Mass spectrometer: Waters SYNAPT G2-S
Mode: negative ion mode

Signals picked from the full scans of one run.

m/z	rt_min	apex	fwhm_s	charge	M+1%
422.984	7.80	1.4e2	18	-	-
563.011	7.80	1.4e2	42	-	-
371.133	7.82	2.1e2	7	-	-
335.060	7.84	8.5e2	8	1	19
268.038	7.84	7.8e2	9	-	-
398.124	7.84	2.8e2	10	-	-
542.035	7.84	2.6e2	18	-	-
445.079	7.84	2.5e2	13	-	-
350.005	7.84	2.4e2	35	-	-
267.031	7.84	2.2e2	7	-	-
562.991	7.84	2.0e2	28	-	-
313.239	7.87	2.2e3	5	-	-
422.980	7.87	1.4e2	28	-	-
265.146	7.90	1.5e3	10	1	15
351.018	7.90	1.9e2	9	-	-
296.618	7.90	1.6e2	11	-	-
419.172	7.90	1.5e2	12	-	-
311.223	7.92	1.1e3	10	-	-
351.182	7.92	7.6e2	7	-	-
361.079	7.92	3.1e2	9	-	-
303.128	7.92	3.1e2	4	-	-
200.984	7.92	2.3e2	10	-	-
266.144	7.92	2.2e2	9	-	-
379.176	7.92	1.9e2	13	-	-
187.098	7.92	1.9e2	18	-	-
445.223	7.94	4.2e2	6	-	-
259.065	7.94	2.8e2	12	-	-
809.400	7.95	6.7e2	20	-	-
377.197	7.95	4.2e2	12	-	-
345.065	7.95	2.8e2	14	-	-
305.146	7.95	2.0e2	10	-	-
335.187	7.97	1.1e3	5	-	-
328.160	7.97	3.6e2	6	-	-
298.239	7.97	2.4e2	6	-	-
214.966	7.97	1.9e2	17	-	-
117.928	7.97	1.6e2	10	-	-
200.987	7.99	3.8e2	28	-	-
374.167	7.99	1.9e2	9	-	-
794.398	7.99	1.8e2	6	-	-
178.051	7.99	1.6e2	30	-	-
632.390	8.02	1.6e3	4	-	-
275.059	8.02	4.6e2	4	-	-
237.113	8.02	4.5e2	13	1	23
200.499	8.02	2.6e2	23	-	-
954.445	8.02	1.6e2	23	-	-
631.388	8.04	2.2e3	8	-	-
313.237	8.04	8.0e2	8	-	-
702.281	8.04	7.2e2	17	-	-
245.012	8.04	2.5e2	14	-	-
325.185	8.04	1.8e2	22	-	-
185.119	8.04	1.8e2	9	-	-
315.255	8.06	9.9e2	6	-	-
376.982	8.08	3.7e2	8	-	-
293.212	8.10	2.2e3	5	1	23
209.085	8.10	6.5e2	10	-	-
333.171	8.10	3.9e2	14	-	-
361.198	8.10	3.1e2	5	-	-
270.050	8.10	1.5e2	13	-	-
327.055	8.12	1.9e2	6	-	-
311.222	8.14	4.7e2	7	-	-
225.076	8.14	1.7e2	9	-	-
826.566	8.14	1.6e2	6	-	-
371.245	8.15	9.8e2	4	-	-
351.182	8.15	5.7e2	7	-	-
343.250	8.15	2.8e2	7	-	-
703.287	8.15	2.6e2	14	-	-
315.254	8.17	1.7e3	3	-	-
393.192	8.17	2.2e2	16	-	-
394.169	8.17	1.4e2	5	-	-
390.142	8.19	2.0e2	11	-	-
360.151	8.19	1.8e2	22	-	-
346.150	8.20	1.7e3	5	-	-
271.064	8.20	3.9e2	3	-	-
499.294	8.20	3.7e2	10	-	-
387.096	8.20	3.0e2	8	-	-
807.384	8.20	1.4e2	6	-	-
411.981	8.22	2.3e2	17	-	-
365.197	8.24	4.7e2	8	-	-
593.275	8.24	2.7e2	13	-	-
391.178	8.24	1.8e2	25	-	-
130.041	8.24	1.4e2	22	-	-
498.290	8.27	9.8e2	16	-	-
444.079	8.27	7.5e2	11	1	46
307.155	8.27	3.9e2	9	-	-
341.004	8.27	2.3e2	8	-	-
253.053	8.27	2.2e2	17	-	-
321.041	8.27	1.7e2	19	-	-
815.387	8.27	1.6e2	18	-	-
412.142	8.28	1.3e3	12	1	32
317.213	8.28	2.4e2	12	-	-
450.168	8.28	1.7e2	14	-	-
291.199	8.28	1.5e2	8	-	-
792.390	8.30	5.0e2	33	-	-
689.314	8.30	2.4e2	9	-	-
422.327	8.30	2.2e2	6	-	-
464.106	8.30	2.2e2	5	-	-
364.186	8.30	1.9e2	14	-	-
279.231	8.34	7.7e2	5	-	-
777.373	8.34	2.4e2	5	-	-
343.226	8.37	2.7e2	7	-	-
810.398	8.37	2.3e2	25	-	-
562.999	8.37	1.7e2	19	-	-
499.177	8.37	1.7e2	23	-	-
363.215	8.39	1.0e3	3	-	-
374.167	8.39	2.4e2	8	-	-
191.020	8.39	1.9e2	7	-	-
187.098	8.39	1.6e2	24	-	-
807.378	8.39	1.4e2	20	-	-
269.211	8.40	3.0e2	14	-	-
100.932	8.40	1.4e2	26	-	-
221.154	8.42	1.3e3	4	-	-
955.446	8.42	2.3e2	11	-	-
165.979	8.42	1.8e2	16	-	-
365.194	8.45	4.1e2	8	-	-
321.045	8.45	2.1e2	19	-	-
367.210	8.47	3.4e2	13	-	-
794.417	8.48	2.4e2	6	-	-
313.061	8.48	2.1e2	15	-	-
827.560	8.48	2.0e2	10	-	-
296.620	8.48	1.6e2	5	-	-
255.232	8.48	1.5e2	7	-	-
293.211	8.50	2.0e3	4	1	18
363.181	8.50	6.1e2	8	-	-
342.139	8.50	4.3e2	18	1	25
541.027	8.50	4.0e2	11	-	-
151.012	8.50	1.7e2	14	-	-
795.409	8.52	1.6e2	17	-	-
595.288	8.54	4.4e2	16	1	44
311.224	8.54	2.1e2	12	-	-
367.214	8.54	2.0e2	9	-	-
548.021	8.54	1.9e2	12	-	-
361.198	8.54	1.7e2	13	-	-
671.420	8.54	1.7e2	8	-	-
271.228	8.55	6.2e2	5	-	-
311.169	8.55	2.1e2	25	-	-
297.243	8.57	1.8e3	4	1	21
791.387	8.57	1.0e3	77	-	-
371.243	8.57	6.1e2	4	-	-
813.370	8.57	2.0e2	53	-	-
373.166	8.59	8.0e2	24	-	-
251.128	8.59	5.4e2	14	-	-
232.976	8.59	3.8e2	51	-	-
293.177	8.59	3.2e2	11	-	-
112.985	8.59	3.0e2	24	-	-
343.248	8.59	2.5e2	7	-	-
171.956	8.60	1.9e2	31	-	-
263.130	8.60	1.6e2	9	-	-
447.134	8.63	4.1e2	18	1	38
445.077	8.63	2.4e2	13	-	-
422.982	8.63	1.4e2	7	-	-
131.036	8.67	1.6e2	6	-	-
376.982	8.68	2.8e2	16	-	-
178.050	8.68	1.8e2	17	-	-
379.048	8.72	2.3e2	18	-	-
507.328	8.74	4.2e2	5	-	-
325.184	8.74	2.4e2	14	-	-
165.977	8.74	1.8e2	9	-	-
377.248	8.75	1.8e2	20	-	-
772.530	8.77	1.7e2	16	-	-
631.381	8.77	1.5e2	9	-	-
135.970	8.77	1.4e2	21	-	-
865.504	8.79	1.9e2	28	-	-
955.453	8.79	1.5e2	8	-	-
299.259	8.83	2.3e3	5	-	-
295.227	8.83	2.0e3	7	1	18
117.928	8.83	3.2e2	5	-	-
373.201	8.83	1.8e2	7	-	-
134.894	8.85	1.7e2	12	-	-
182.949	8.87	3.8e2	22	-	-
131.036	8.87	2.2e2	11	-	-
293.181	8.87	1.8e2	11	-	-
552.367	8.90	1.3e3	3	-	-
415.249	8.90	8.1e2	7	-	-
792.379	8.90	2.5e2	7	-	-
367.246	8.92	4.3e2	6	-	-
572.298	8.92	2.0e2	27	-	-
377.271	8.92	1.9e2	18	-	-
171.958	8.92	1.9e2	14	-	-
793.402	8.94	1.4e3	21	-	-
815.390	8.94	1.9e2	6	-	-
265.144	8.94	1.7e2	21	-	-
409.240	8.94	1.5e2	5	-	-
269.211	8.95	4.8e2	9	-	-
571.289	8.97	7.8e2	26	1	45
345.170	8.97	5.3e2	9	1	28
508.276	8.97	1.8e2	5	-	-
151.012	8.97	1.8e2	10	-	-
794.405	9.00	7.7e2	29	-	-
300.261	9.00	3.8e2	5	-	-
610.372	9.02	1.3e3	5	1	27
433.235	9.02	5.4e2	5	-	-
550.353	9.02	4.4e2	5	-	-
339.201	9.03	1.5e2	8	-	-
313.114	9.03	1.5e2	11	-	-
423.172	9.05	2.4e2	11	-	-
395.997	9.05	1.4e2	10	-	-
345.174	9.08	2.1e2	5	-	-
453.201	9.10	2.5e2	9	-	-
636.391	9.10	1.7e2	5	-	-
347.186	9.12	1.9e3	8	1	28
